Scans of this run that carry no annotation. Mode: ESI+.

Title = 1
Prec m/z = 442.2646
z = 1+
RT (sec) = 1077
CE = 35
m/z (Th)  I(rel)
===================
230.0791  100.0

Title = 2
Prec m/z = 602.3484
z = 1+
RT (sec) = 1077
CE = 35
m/z (Th)  I(rel)
===================
226.0015  17.6
242.9953  17.4
244.0215  65.8
342.2698  15.3
343.1103  12.4
357.2371  29.4
375.1389  56.6
408.2465  22.0
411.3062  17.8
426.4346  25.1
435.3081  17.2
436.3147  15.3
453.3655  35.3
454.3661  52.8
456.4117  10.9
471.4418  71.6
474.3682  21.0
489.4855  29.4
566.2261  17.0
567.3757  15.2
584.3559  100.0
585.3442  68.0

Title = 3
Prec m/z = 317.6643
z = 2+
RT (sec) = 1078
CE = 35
m/z (Th)  I(rel)
===================
201.0930  31.0
229.0411  54.8
270.7764  5.9
293.7751  2.4
294.7145  13.2
295.3204  7.3
299.3183  2.1
300.2430  2.3
308.5345  28.3
309.2749  11.9
406.3404  100.0
467.5760  3.1
485.4068  13.9

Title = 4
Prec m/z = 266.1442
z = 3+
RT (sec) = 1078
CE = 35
m/z (Th)  I(rel)
===================
237.1053  8.3
254.5341  7.7
258.2009  22.7
258.8549  3.5
260.2690  35.4
334.9252  3.2
339.5942  2.1
348.3540  100.0
369.0644  2.5

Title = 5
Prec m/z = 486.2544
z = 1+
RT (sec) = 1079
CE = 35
m/z (Th)  I(rel)
===================
211.0129  9.6
212.0362  4.0
223.0909  2.2
226.0392  6.8
240.1400  9.6
241.0237  21.8
258.1471  100.0
259.1862  62.2
276.1885  64.9
321.3912  5.2
339.2859  10.5
357.2908  5.2
373.2858  97.5
468.2225  15.1
469.1544  2.1

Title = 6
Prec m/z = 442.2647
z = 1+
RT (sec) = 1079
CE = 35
m/z (Th)  I(rel)
===================
213.0762  2.9
230.1422  100.0

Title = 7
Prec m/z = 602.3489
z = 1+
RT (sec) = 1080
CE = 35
m/z (Th)  I(rel)
===================
244.1519  70.1
325.3706  21.5
343.3173  19.7
357.1023  52.8
375.2436  62.6
408.3472  29.6
425.8089  20.3
435.3717  28.2
436.3662  52.6
443.3215  24.1
453.3779  54.8
454.3927  60.5
456.4642  37.4
471.3509  82.3
474.4181  26.3
489.4214  50.4
556.4916  31.0
566.5538  29.5
567.5225  31.8
568.3309  20.3
584.4394  100.0
585.5136  93.5

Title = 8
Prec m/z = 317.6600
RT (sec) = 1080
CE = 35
m/z (Th)  I(rel)
===================
103.9598  2.6
150.0760  11.3
201.1479  67.5
202.2414  3.4
212.8979  5.7
229.1724  100.0
244.9987  2.3
253.1465  6.1
259.9940  4.8
261.9135  10.9
270.7069  21.8
278.0641  2.8
291.8091  4.1
293.9316  3.4
294.7206  46.8
304.8968  15.2
309.2075  54.2

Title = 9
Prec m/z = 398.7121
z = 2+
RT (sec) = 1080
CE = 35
m/z (Th)  I(rel)
===================
237.1688  59.5
238.2094  5.8
265.0477  26.2
348.4221  15.2
367.3416  7.5
372.3330  7.6
376.9015  59.8
380.9236  22.2
386.2958  7.2
387.2492  8.9
389.7830  32.4
390.4423  19.7
404.2499  5.0
514.3929  18.6
515.5668  5.2
532.4151  100.0
533.3754  18.9
632.3194  7.8
633.2449  7.5
650.4374  20.6
668.4208  10.9
695.3727  5.7

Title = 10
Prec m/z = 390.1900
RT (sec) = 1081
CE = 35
m/z (Th)  I(rel)
===================
147.9896  14.8
225.0338  8.3
243.1138  13.4
354.2194  12.9
372.1437  100.0
381.0279  7.1

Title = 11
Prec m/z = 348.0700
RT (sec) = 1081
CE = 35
m/z (Th)  I(rel)
===================
119.0158  8.2
136.0683  100.0
201.2096  11.5
276.2668  2.8
292.2574  10.3
330.1067  9.6
339.6890  7.8

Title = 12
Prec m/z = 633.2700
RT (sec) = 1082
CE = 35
m/z (Th)  I(rel)
===================
224.9024  6.5
243.1099  14.4
260.2666  11.1
353.3881  9.1
356.0712  21.6
358.1934  7.1
374.1238  9.7
423.1970  12.1
441.0695  11.2
451.2006  28.1
459.3170  10.2
469.0428  70.0
487.2322  100.0
487.9805  7.3
534.5956  8.5
570.6006  9.7
584.4056  7.4
588.4044  13.8
597.2839  45.3
614.8134  15.9
615.4586  59.1
616.2688  8.7

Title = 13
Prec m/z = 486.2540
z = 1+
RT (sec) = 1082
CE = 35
m/z (Th)  I(rel)
===================
210.9992  6.6
224.0488  5.5
226.2456  12.8
242.1219  10.7
258.1581  49.8
259.0934  81.4
260.0490  27.4
276.1609  32.5
277.1359  19.5
321.2618  5.6
340.3080  9.2
355.2545  12.8
370.9528  5.1
373.2745  96.0
374.2317  68.9
397.0888  4.7
400.4242  4.7
429.5126  9.9
448.8341  5.0
450.7310  8.5
469.6747  28.9
470.4147  100.0

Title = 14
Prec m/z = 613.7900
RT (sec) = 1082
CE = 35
m/z (Th)  I(rel)
===================
308.3181  32.0
371.9963  20.6
437.2940  29.2
479.1523  33.1
484.5275  95.6
515.4600  10.8
540.5677  40.6
548.2482  54.3
560.9150  100.0
567.1658  33.1
567.8214  18.5
578.4431  59.4
594.0374  22.4
595.2977  43.6
596.4654  25.0
597.6470  40.1

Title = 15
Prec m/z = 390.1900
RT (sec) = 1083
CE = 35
m/z (Th)  I(rel)
===================
148.0126  11.4
215.2509  2.3
224.8355  3.9
243.0912  10.3
354.1958  8.9
371.6590  6.5
372.2859  100.0
381.3137  6.7

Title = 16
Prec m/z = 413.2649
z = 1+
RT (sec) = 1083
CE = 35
m/z (Th)  I(rel)
===================
170.8992  3.1
183.0318  10.4
189.0470  13.3
219.1358  3.6
265.8960  2.6
267.2370  2.1
270.2528  3.6
277.9817  3.3
301.2032  100.0
314.7870  4.2
339.1423  4.4
366.8427  4.5
395.2270  9.4
403.8060  6.2

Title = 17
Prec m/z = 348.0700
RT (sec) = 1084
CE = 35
m/z (Th)  I(rel)
===================
119.0568  3.4
136.0011  100.0
201.0886  6.4
227.0988  2.2
275.1005  2.2
292.2432  16.7
325.7888  4.4
328.1645  3.7
329.2832  2.8
330.0892  9.0
340.2916  7.3
341.3929  5.8

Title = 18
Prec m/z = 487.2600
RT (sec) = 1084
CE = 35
m/z (Th)  I(rel)
===================
210.9170  10.7
211.9764  17.2
226.1687  14.5
241.0605  20.8
242.2399  7.1
258.0285  36.1
259.0753  88.9
260.0283  28.7
276.1671  33.9
277.1873  16.8
322.3364  10.2
340.2296  8.4
356.4225  7.0
357.4091  10.1
368.3367  10.3
373.1359  80.6
374.2823  100.0
441.8787  7.7
451.3789  11.6
468.9116  18.9
469.7388  39.2
470.3912  82.9

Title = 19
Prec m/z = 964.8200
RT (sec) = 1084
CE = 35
m/z (Th)  I(rel)
===================
260.0520  16.1
755.1924  100.0
786.0981  90.9

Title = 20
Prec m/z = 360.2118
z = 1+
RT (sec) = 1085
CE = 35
m/z (Th)  I(rel)
===================
148.0188  6.4
185.1180  13.5
212.9998  100.0

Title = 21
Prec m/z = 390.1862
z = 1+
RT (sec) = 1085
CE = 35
m/z (Th)  I(rel)
===================
147.9755  9.7
225.0403  6.3
243.0870  10.6
354.1591  8.7
372.1288  100.0
380.9967  3.2
381.7619  3.0

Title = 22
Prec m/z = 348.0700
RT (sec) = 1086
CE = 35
m/z (Th)  I(rel)
===================
119.0824  5.6
136.0192  100.0
148.0423  4.4
173.2084  2.9
201.0363  10.6
211.0433  2.0
292.3506  4.0
330.2198  8.6
340.3749  2.2

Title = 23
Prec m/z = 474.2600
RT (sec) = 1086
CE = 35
m/z (Th)  I(rel)
===================
198.1826  3.5
213.0651  3.1
226.0841  6.4
227.9125  8.6
244.1667  10.2
244.9704  31.2
262.1547  100.0
325.1349  3.5
327.1689  24.5
328.2959  2.6
343.0828  3.4
344.1090  4.6
353.3666  3.8
410.3788  2.3
416.4970  2.3
425.7152  4.5
429.3154  5.4
438.1861  2.9
445.0746  2.9
456.3265  16.5
457.3540  27.9
464.9636  3.1

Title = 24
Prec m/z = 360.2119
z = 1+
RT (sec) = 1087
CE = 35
m/z (Th)  I(rel)
===================
148.0055  6.2
185.1263  14.6
213.0080  100.0

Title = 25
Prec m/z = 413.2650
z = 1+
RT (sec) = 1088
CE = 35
m/z (Th)  I(rel)
===================
170.9536  8.6
210.9584  3.5
266.0667  4.9
279.8304  4.6
284.3180  12.7
294.9083  4.5
301.2897  100.0
336.7525  2.4
348.7824  5.6
356.2274  16.6
376.8013  2.6
387.4023  9.2
395.2795  30.2
396.3829  4.1
403.7886  2.5

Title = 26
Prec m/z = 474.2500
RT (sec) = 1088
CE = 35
m/z (Th)  I(rel)
===================
226.0071  10.2
228.1496  17.1
262.1259  100.0
326.7972  15.7
375.2935  2.4
402.2705  4.1
429.4082  2.3
456.0166  23.5
457.3401  25.3
462.2184  7.4

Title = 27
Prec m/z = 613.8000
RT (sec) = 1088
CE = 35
m/z (Th)  I(rel)
===================
293.0344  90.2
478.0269  100.0
484.2560  85.3
493.9902  84.3

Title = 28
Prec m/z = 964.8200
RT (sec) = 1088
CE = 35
m/z (Th)  I(rel)
===================
392.2892  5.0
682.8504  24.5
824.8869  72.1
829.1014  13.8
886.4323  100.0
898.0029  63.9
906.3216  13.1

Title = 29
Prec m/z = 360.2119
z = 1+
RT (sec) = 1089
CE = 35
m/z (Th)  I(rel)
===================
148.0451  5.0
184.9998  16.4
213.0113  100.0
343.2158  3.2

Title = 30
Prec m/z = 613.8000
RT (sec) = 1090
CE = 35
m/z (Th)  I(rel)
===================
210.9025  17.0
258.1793  9.5
408.7732  30.9
419.3717  45.5
422.1887  42.6
452.2219  28.3
495.0129  100.0
514.9644  44.5
545.3733  36.0
554.2515  44.1
555.0004  32.1
564.3130  49.4
566.6776  11.2
570.6861  28.9
575.9658  46.8
577.8943  45.8
578.5015  13.7
586.1213  21.0
596.0259  74.0
597.4214  30.2

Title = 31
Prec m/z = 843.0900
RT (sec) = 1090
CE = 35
m/z (Th)  I(rel)
===================
716.1346  31.6
777.3434  100.0
782.8456  21.5
806.1033  43.3
807.4445  19.6

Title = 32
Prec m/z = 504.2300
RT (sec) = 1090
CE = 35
m/z (Th)  I(rel)
===================
146.9855  16.0
227.8638  2.9
236.1190  6.5
245.1261  13.7
260.2296  66.1
312.9876  3.4
348.2207  5.4
356.9761  3.1
358.0566  100.0
371.2866  3.9
404.3595  7.8
406.0331  2.8
429.2212  6.8
431.3125  6.8
446.7787  8.6
449.3026  5.0
458.0831  2.7
459.3248  7.8
468.3864  5.9
469.0482  21.5
486.1581  56.6
495.9286  8.8

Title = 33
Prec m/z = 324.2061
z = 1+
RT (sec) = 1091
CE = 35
m/z (Th)  I(rel)
===================
212.1784  2.4
268.2305  100.0

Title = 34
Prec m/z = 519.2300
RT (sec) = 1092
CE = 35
m/z (Th)  I(rel)
===================
147.9683  3.0
197.0630  11.2
225.0247  40.8
241.1552  23.8
242.9925  3.2
259.0637  90.2
263.0942  2.4
277.1495  64.1
326.2728  4.6
348.0520  3.8
354.0643  100.0
372.2660  29.9
421.0349  2.5
460.9802  2.9
465.1516  7.3
483.3363  20.5
501.2020  92.1
502.3123  3.3

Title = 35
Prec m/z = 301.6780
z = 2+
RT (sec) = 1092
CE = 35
m/z (Th)  I(rel)
===================
131.9767  4.7
228.1120  4.4
255.9418  3.4
269.9045  7.4
278.6664  9.9
283.9845  11.5
292.8894  100.0
375.2733  5.3
471.3170  45.5
585.4182  2.7

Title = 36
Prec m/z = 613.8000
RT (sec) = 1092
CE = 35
m/z (Th)  I(rel)
===================
409.1176  49.0
433.2699  98.2
437.1396  21.8
447.9000  31.0
464.6744  20.3
495.9918  65.8
523.5909  100.0
540.8946  17.3
567.6688  12.9
575.0729  12.8
596.8114  30.8
597.4354  34.3

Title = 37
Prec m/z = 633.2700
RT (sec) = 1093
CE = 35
m/z (Th)  I(rel)
===================
242.8531  7.3
260.2047  6.2
356.3835  10.8
374.2829  30.9
405.2391  11.7
423.2793  30.8
433.4597  8.4
441.2134  38.6
451.2206  21.2
459.1271  10.0
469.2255  95.7
487.2734  100.0
504.4673  31.2
505.8370  7.9
516.7774  7.3
534.7897  13.1
578.5605  8.7
584.0291  25.3
597.4872  33.4
615.2268  55.7
616.0908  19.1
616.7173  15.9

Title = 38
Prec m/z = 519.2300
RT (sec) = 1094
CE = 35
m/z (Th)  I(rel)
===================
148.0620  6.5
197.0058  2.8
225.0980  27.0
240.1159  5.7
241.0949  11.7
243.2862  4.2
259.1385  78.6
277.2298  50.3
325.8877  4.9
333.0753  2.9
337.2993  3.0
354.1479  100.0
372.1589  51.4
391.1519  2.1
428.9641  3.5
435.2589  3.5
437.2056  2.6
455.2282  10.5
464.9931  7.5
483.1716  33.6
500.5037  10.6
501.1707  66.4

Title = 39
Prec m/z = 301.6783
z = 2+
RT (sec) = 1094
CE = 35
m/z (Th)  I(rel)
===================
132.0570  4.3
227.9392  3.2
243.0568  2.4
255.9093  4.3
261.1987  2.9
270.1927  4.9
278.6273  6.5
284.0254  15.6
292.9228  100.0
342.1714  3.4
375.2984  6.5
471.3001  38.5

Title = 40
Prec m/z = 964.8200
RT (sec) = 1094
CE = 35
m/z (Th)  I(rel)
===================
780.9214  51.6
843.9547  42.8
865.9515  100.0
908.1835  57.2
945.7757  72.1

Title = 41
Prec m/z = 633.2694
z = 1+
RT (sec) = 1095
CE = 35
m/z (Th)  I(rel)
===================
243.2220  10.4
355.9549  12.9
358.2364  3.9
423.2242  23.1
431.4007  5.0
459.1451  4.3
468.3699  21.0
469.3126  55.5
485.3275  9.4
487.2159  100.0
496.4866  5.1
500.2501  4.4
516.8065  9.7
517.8820  6.4
544.6467  5.0
545.7864  4.1
546.4705  15.6
560.9688  5.3
579.2293  4.0
580.7121  7.1
597.0423  14.1
615.3207  87.3

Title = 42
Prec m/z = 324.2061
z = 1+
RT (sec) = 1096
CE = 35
m/z (Th)  I(rel)
===================
212.1041  2.2
268.1371  100.0
305.9911  3.5

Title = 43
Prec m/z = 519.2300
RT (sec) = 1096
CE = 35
m/z (Th)  I(rel)
===================
147.9713  4.3
197.0961  9.1
225.0083  32.1
240.2555  6.7
241.0886  42.5
242.9258  4.9
259.1253  83.6
277.1476  73.2
280.2140  5.1
298.7687  4.5
326.1107  6.2
354.1782  100.0
372.1895  41.1
390.4781  4.8
421.0916  5.5
455.3324  15.5
465.0679  13.0
480.8754  3.5
483.2214  31.4
501.1922  93.3
502.2498  6.8
505.9783  6.2

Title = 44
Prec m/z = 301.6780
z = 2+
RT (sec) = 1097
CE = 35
m/z (Th)  I(rel)
===================
131.9352  2.7
228.1207  3.5
255.8081  4.9
261.1307  2.3
278.7081  7.1
284.0329  7.6
292.8966  100.0
342.0876  3.0
375.1961  5.8
471.3315  34.6

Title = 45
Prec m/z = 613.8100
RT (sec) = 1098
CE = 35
m/z (Th)  I(rel)
===================
217.1457  18.1
378.0214  18.1
395.1237  100.0
439.4797  14.0
464.4353  26.6
466.1157  12.9
484.5864  11.9
494.4166  25.3
524.0466  53.5
528.4950  29.5
547.5947  93.8
555.9765  31.7
568.1498  15.3
568.8632  29.7
574.8726  25.5
578.4479  13.1
595.7523  96.6
596.5168  23.5
604.6422  60.5

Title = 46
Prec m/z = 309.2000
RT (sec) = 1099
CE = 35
m/z (Th)  I(rel)
===================
128.9704  98.8
156.8921  100.0
157.8902  5.2
179.0943  4.3
189.1538  5.5
201.7982  5.2
216.1399  13.3
218.9835  15.1
222.2770  19.7
241.0359  7.8
243.9951  9.0
245.1281  5.0
255.1164  4.4
262.8852  16.0
267.7646  6.8
278.1461  5.2
280.7744  38.7
291.0712  43.7
291.9274  35.9
297.8524  11.8
301.3648  21.0
303.0550  17.4

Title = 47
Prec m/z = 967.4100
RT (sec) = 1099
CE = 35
m/z (Th)  I(rel)
===================
667.6654  13.7
817.4616  100.0
931.7771  47.9

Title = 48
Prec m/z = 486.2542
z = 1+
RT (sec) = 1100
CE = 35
m/z (Th)  I(rel)
===================
211.1136  7.8
226.0256  4.5
239.9283  2.1
241.1825  12.5
258.1316  75.9
259.0525  49.3
276.0914  28.3
321.3422  4.2
339.3384  8.6
356.1328  4.0
357.1700  2.3
373.3174  100.0
442.5438  2.8
450.2603  2.1
451.3376  3.2
465.9069  2.1
467.5351  2.4
468.3655  8.4
469.2234  5.7

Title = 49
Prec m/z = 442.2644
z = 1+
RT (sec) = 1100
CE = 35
m/z (Th)  I(rel)
===================
213.0695  5.6
230.1052  100.0
395.9977  2.6
424.1176  3.6

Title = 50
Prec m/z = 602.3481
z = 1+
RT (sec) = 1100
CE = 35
m/z (Th)  I(rel)
===================
226.1696  37.0
243.2988  50.1
244.1466  75.5
325.3337  29.5
327.2376  22.4
343.1780  31.6
357.1337  33.3
375.2147  71.0
426.4105  43.9
436.2406  57.9
443.3596  33.9
453.2817  40.6
454.4182  100.0
456.7219  32.6
471.2980  45.4
474.1729  23.4
489.3538  31.5
555.9620  23.9
556.6097  20.2
567.5543  29.2
584.5020  90.6
585.4985  85.3

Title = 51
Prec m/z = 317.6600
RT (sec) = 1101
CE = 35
m/z (Th)  I(rel)
===================
129.1179  2.3
150.0603  2.9
201.0939  47.7
215.1302  3.5
229.0371  100.0
245.0404  3.9
258.1052  3.8
270.7513  16.0
278.2844  2.8
294.9201  19.6
299.0576  4.9
300.1391  12.1
308.7249  95.4

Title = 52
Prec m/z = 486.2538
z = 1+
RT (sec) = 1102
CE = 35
m/z (Th)  I(rel)
===================
183.0740  2.8
211.0634  6.4
222.9983  2.7
240.2276  3.2
241.1749  11.6
258.1859  67.8
259.1473  50.4
276.1538  31.8
321.3495  7.4
339.2260  19.3
357.2155  4.3
373.2526  100.0
399.1755  3.8
442.2159  3.9
450.2226  3.6
457.8432  3.3
468.2498  17.7
469.2317  2.5
476.7383  3.7

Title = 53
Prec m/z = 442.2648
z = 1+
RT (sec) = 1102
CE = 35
m/z (Th)  I(rel)
===================
213.0881  6.5
230.0739  100.0
395.8871  2.7
424.3277  4.2

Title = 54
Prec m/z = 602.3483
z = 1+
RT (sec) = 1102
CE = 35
m/z (Th)  I(rel)
===================
226.1399  19.6
243.2893  14.3
244.1106  47.6
325.1180  9.4
343.3184  25.7
356.6669  14.2
357.2958  27.1
375.2637  36.2
436.3177  19.9
453.4006  66.1
454.2949  14.8
456.3828  18.2
471.4128  60.5
474.1682  13.1
484.1809  8.7
489.4209  36.5
504.0589  8.5
556.0276  17.7
566.3877  11.8
567.4249  13.7
584.4031  71.5
585.5172  100.0

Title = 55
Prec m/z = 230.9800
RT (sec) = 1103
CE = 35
m/z (Th)  I(rel)
===================
140.9779  100.0
189.8158  8.0
214.0604  7.3
216.2142  3.6
222.1148  2.1

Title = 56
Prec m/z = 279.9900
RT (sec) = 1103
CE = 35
m/z (Th)  I(rel)
===================
221.0467  2.7
233.8574  44.4
244.1179  3.1
262.0938  100.0

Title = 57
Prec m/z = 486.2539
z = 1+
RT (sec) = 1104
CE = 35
m/z (Th)  I(rel)
===================
183.1090  4.4
195.1750  2.1
211.0245  10.4
213.1429  2.4
225.9496  4.1
240.9722  6.5
258.1530  57.1
259.1515  51.5
276.2495  25.7
321.0481  9.0
339.1802  8.9
356.0754  3.7
366.1552  3.0
373.2579  100.0
396.1087  2.1
440.1255  4.7
451.5078  2.0
468.2840  29.4
469.4194  4.6

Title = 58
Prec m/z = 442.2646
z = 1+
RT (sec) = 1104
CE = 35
m/z (Th)  I(rel)
===================
213.0851  5.5
230.1828  100.0
396.0065  2.6
424.2905  6.6

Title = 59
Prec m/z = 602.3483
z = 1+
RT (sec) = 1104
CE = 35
m/z (Th)  I(rel)
===================
226.0410  20.5
244.1524  55.4
339.4050  39.8
343.3529  22.4
357.2839  28.3
358.3353  15.3
375.0273  36.6
408.2333  17.5
426.3848  15.3
436.2547  44.3
443.2975  19.4
453.3257  51.2
454.3411  36.9
471.3351  34.4
474.1593  37.6
487.3529  15.0
489.2516  32.2
539.5627  22.3
549.4706  15.3
567.0283  39.1
584.4551  59.7
585.3928  100.0

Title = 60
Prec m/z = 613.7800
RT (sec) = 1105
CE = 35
m/z (Th)  I(rel)
===================
434.2983  57.3
463.4714  54.5
494.7165  9.0
522.9968  53.1
568.6197  100.0
595.8471  92.1

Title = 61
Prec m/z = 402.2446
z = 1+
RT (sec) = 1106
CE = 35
m/z (Th)  I(rel)
===================
270.2222  12.7
367.3151  2.1
368.3192  6.0
385.2837  100.0

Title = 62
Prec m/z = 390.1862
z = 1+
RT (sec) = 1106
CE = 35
m/z (Th)  I(rel)
===================
148.0286  12.8
224.9352  7.1
242.9647  8.5
354.2710  6.9
372.1260  100.0
380.9196  6.3
381.8911  2.0

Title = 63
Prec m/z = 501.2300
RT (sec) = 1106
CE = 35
m/z (Th)  I(rel)
===================
240.3050  4.0
244.0813  5.5
351.3770  10.6
369.3737  13.5
382.7982  2.3
410.6933  2.5
484.2966  100.0

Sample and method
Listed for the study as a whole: food metagenome, blank sample
Acquired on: LTQ-FT (Thermo Fisher Scientific)
Sample: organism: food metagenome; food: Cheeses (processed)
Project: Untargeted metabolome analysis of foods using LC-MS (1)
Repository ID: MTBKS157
